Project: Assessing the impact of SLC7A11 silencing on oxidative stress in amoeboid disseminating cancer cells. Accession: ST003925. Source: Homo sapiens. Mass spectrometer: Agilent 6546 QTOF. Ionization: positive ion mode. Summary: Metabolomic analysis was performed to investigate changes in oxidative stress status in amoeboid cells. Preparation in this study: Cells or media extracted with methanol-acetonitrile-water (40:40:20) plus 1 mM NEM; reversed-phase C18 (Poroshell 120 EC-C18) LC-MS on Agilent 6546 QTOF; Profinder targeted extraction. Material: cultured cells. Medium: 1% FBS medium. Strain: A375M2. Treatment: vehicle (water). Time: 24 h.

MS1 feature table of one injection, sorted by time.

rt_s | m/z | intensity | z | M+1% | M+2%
495 | 469.195 | 9.1e3 | - | - | -
495 | 354.273 | 9.0e3 | - | - | -
495 | 418.061 | 9.0e3 | - | - | -
495 | 596.001 | 8.4e3 | - | - | -
495 | 477.990 | 8.4e3 | - | - | -
495 | 160.096 | 8.2e3 | - | - | -
495 | 153.051 | 8.0e3 | - | - | -
495 | 396.895 | 7.5e3 | - | - | -
495 | 647.937 | 7.2e3 | - | - | -
495 | 653.952 | 7.1e3 | - | - | -
495 | 153.981 | 7.0e3 | - | - | -
495 | 200.059 | 6.9e3 | - | - | -
495 | 320.120 | 6.8e3 | - | - | -
495 | 150.022 | 6.7e3 | - | - | -
495 | 158.968 | 6.6e3 | - | - | -
495 | 484.007 | 6.6e3 | - | - | -
495 | 633.949 | 6.1e3 | - | - | -
495 | 256.153 | 5.8e3 | - | - | -
496 | 326.051 | 5.7e3 | - | - | -
497 | 102.091 | 2.6e4 | - | - | -
497 | 211.143 | 1.4e4 | - | - | -
497 | 123.116 | 1.0e4 | - | - | -
497 | 360.138 | 8.7e3 | - | - | -
497 | 301.124 | 8.3e3 | - | - | -
498 | 343.986 | 1.4e4 | - | - | -
498 | 125.036 | 9.4e3 | - | - | -
498 | 126.127 | 5.9e3 | - | - | -
499 | 468.280 | 3.6e4 | 1 | 35 | -
499 | 631.073 | 2.4e4 | - | - | -
499 | 378.171 | 1.1e4 | - | - | -
499 | 496.187 | 6.2e3 | - | - | -
500 | 383.191 | 3.5e4 | 1 | 25 | -
500 | 169.096 | 2.8e4 | - | - | -
500 | 1063.209 | 2.0e4 | - | - | -
500 | 267.092 | 1.7e4 | - | - | -
500 | 266.185 | 1.3e4 | - | - | -
500 | 471.204 | 1.1e4 | - | - | -
500 | 268.200 | 1.1e4 | - | - | -
500 | 155.081 | 1.0e4 | - | - | -
500 | 183.112 | 1.0e4 | - | - | -
